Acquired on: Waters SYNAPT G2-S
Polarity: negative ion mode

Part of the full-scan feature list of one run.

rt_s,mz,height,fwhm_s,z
7,195.906,3.8e2,10,-
8,254.915,4.2e2,10,-
8,132.905,2.2e2,9,-
11,211.908,3.0e2,17,-
11,158.979,2.9e2,16,-
13,392.883,3.2e2,8,-
13,162.968,2.3e2,31,-
14,489.801,3.6e2,7,-
14,428.898,3.0e2,25,-
14,475.832,2.2e2,11,-
14,317.880,2.2e2,12,-
16,284.932,3.2e2,23,-
16,382.898,3.2e2,8,-
17,195.912,4.2e2,13,-
17,290.895,3.7e2,12,-
17,152.915,2.7e2,14,-
17,710.730,2.4e2,10,-
17,274.883,2.1e2,5,-
18,292.925,7.5e2,15,-
18,256.911,3.2e2,13,-
18,341.863,2.9e2,9,-
18,550.808,2.6e2,8,-
18,227.885,2.6e2,8,-
19,146.939,6.2e2,14,-
19,243.947,2.2e2,12,-
20,245.891,3.0e2,7,-
20,218.982,2.4e2,22,-
20,558.790,2.1e2,21,-
21,508.873,2.5e2,8,-
21,567.809,2.4e2,8,-
22,281.249,6.7e2,13,-
22,322.903,3.5e2,17,-
22,165.902,2.5e2,16,-
22,466.889,2.3e2,9,-
25,195.909,5.6e2,8,-
25,376.883,2.5e2,19,-
25,151.915,2.3e2,9,-
26,392.884,3.4e2,21,-
26,368.889,2.5e2,25,-
26,502.903,2.3e2,22,-
26,286.843,2.1e2,25,-
28,654.848,3.4e2,20,-
28,284.268,2.7e2,19,-
28,680.765,2.1e2,7,-
30,448.843,2.4e2,11,-
31,195.913,3.3e2,10,-
31,358.872,3.0e2,10,-
31,421.810,2.9e2,22,-
31,248.901,2.2e2,11,-
32,227.886,3.5e2,9,-
32,372.901,2.8e2,13,-
32,317.951,2.8e2,12,-
32,398.903,2.7e2,16,-
32,660.854,2.3e2,8,-
32,308.897,2.2e2,15,-
32,250.965,2.2e2,17,-
33,196.921,4.3e2,6,-
33,466.889,2.4e2,6,-
33,728.847,2.1e2,18,-
35,518.870,8.0e2,16,-
35,512.857,3.7e2,10,-
35,434.914,3.6e2,24,-
35,388.912,2.6e2,27,-
36,592.871,4.2e2,11,-
36,330.914,3.5e2,13,-
36,324.898,3.0e2,6,-
36,162.955,2.7e2,22,-
36,132.928,2.6e2,16,-
36,664.797,2.1e2,7,-
37,358.878,3.8e2,10,-
37,596.816,2.4e2,17,-
39,266.778,3.4e2,7,-
40,266.804,1.5e3,5,-
40,92.928,1.4e3,8,-
40,262.784,1.1e3,4,-
40,148.864,1.1e3,3,-
40,193.816,9.9e2,4,-
40,208.845,8.0e2,4,-
40,177.845,6.5e2,4,-
40,141.868,6.2e2,4,-
40,166.835,5.9e2,4,-
40,193.858,4.2e2,4,-
41,517.868,1.3e3,4,-
41,519.868,1.2e3,4,-
41,459.911,9.7e2,4,-
41,158.847,7.2e2,4,-
41,575.828,6.6e2,3,-
41,152.884,6.0e2,5,-
41,473.880,4.5e2,4,-
41,94.990,4.5e2,6,-
41,500.634,3.4e2,4,-
41,453.895,3.3e2,4,-
41,205.840,3.2e2,4,-
41,154.013,3.2e2,4,-
41,455.893,2.9e2,4,-
41,96.960,2.6e2,7,-
41,143.865,2.5e2,4,-
42,256.015,1.0e3,6,-
42,154.899,7.8e2,7,-
42,212.024,6.8e2,6,-
42,403.950,4.7e2,4,-
42,125.874,3.8e2,5,-
42,226.976,3.6e2,9,-
42,207.836,3.4e2,4,-
42,693.741,2.8e2,5,-
42,298.010,2.7e2,9,-
42,633.788,2.1e2,6,-
43,255.823,1.5e3,4,-
43,220.853,1.2e3,6,-
43,257.820,1.0e3,4,-
43,222.850,7.2e2,8,-
43,156.895,6.8e2,10,-
43,223.840,5.8e2,3,-
43,343.002,4.4e2,9,-
43,278.829,3.6e2,10,-
43,127.871,2.7e2,7,-
43,217.850,2.5e2,8,-
44,519.921,4.4e2,7,-
44,218.873,3.1e2,5,-
44,185.885,2.6e2,4,-
44,521.920,2.3e2,7,-
46,180.878,1.5e3,4,-
46,164.927,1.4e3,5,-
46,165.917,1.2e3,5,-
46,265.857,7.3e2,5,-
46,232.915,5.9e2,4,-
46,300.902,3.8e2,5,-
46,230.881,3.8e2,6,-
46,243.860,3.4e2,5,-
46,182.881,3.1e2,5,-
46,185.875,2.2e2,7,-
46,158.893,2.1e2,22,-
47,150.915,1.3e3,5,-
47,146.962,1.0e3,6,-
47,218.983,8.6e2,3,-
47,240.911,7.9e2,5,-
47,239.902,5.9e2,5,-
47,166.866,4.3e2,7,-
47,224.937,3.7e2,4,-
47,271.875,2.5e2,4,-
47,89.025,2.4e2,5,-
48,339.867,1.3e3,5,-
48,185.846,1.3e3,3,-
48,279.857,9.3e2,7,-
48,244.888,6.7e2,8,-
48,281.854,4.0e2,8,-
48,264.852,2.4e2,6,-
48,204.860,2.4e2,5,-
48,356.005,2.2e2,7,-
48,244.847,2.1e2,5,-
48,164.896,2.1e2,12,-
49,347.003,1.4e3,5,-
49,255.232,1.1e3,47,-
49,154.947,1.0e3,4,-
49,279.233,8.4e2,9,-
49,461.966,8.3e2,6,-
49,435.855,6.3e2,3,-
49,321.858,6.1e2,4,-
49,240.870,6.1e2,4,-
49,308.099,5.0e2,4,-
49,172.957,4.9e2,10,-
49,237.870,4.9e2,5,-
49,159.894,3.7e2,20,-
49,447.056,3.6e2,6,-
49,87.009,3.5e2,7,-
49,116.931,3.4e2,8,-
49,261.846,3.2e2,17,-
50,529.951,1.1e3,4,-
50,206.988,6.9e2,5,-
50,368.983,3.4e2,20,-
51,426.923,1.4e3,5,-
51,714.841,1.0e3,5,-
51,290.949,8.6e2,9,-
51,102.957,8.0e2,14,-
51,308.916,7.6e2,3,-
51,918.800,5.4e2,4,-
51,240.929,3.6e2,8,-
51,170.945,3.3e2,9,-
51,104.954,3.2e2,14,-
51,558.888,2.8e2,5,-
52,510.881,1.3e3,5,-
52,578.868,1.1e3,5,-
52,374.906,1.0e3,5,-
52,604.868,9.0e2,5,-
52,268.966,8.1e2,11,-
52,358.935,5.6e2,4,-
52,962.824,5.2e2,4,-
52,793.861,5.0e2,4,-
52,630.883,4.8e2,5,-
52,834.838,4.4e2,4,-
52,562.898,4.1e2,4,-
52,698.873,3.9e2,4,-
52,1122.757,3.3e2,4,-
52,480.870,3.0e2,4,-
52,616.845,2.8e2,4,-
52,376.905,2.6e2,12,-
53,442.893,9.7e2,7,-
53,322.904,6.6e2,4,-
53,970.810,6.4e2,4,-
53,468.896,4.0e2,5,-
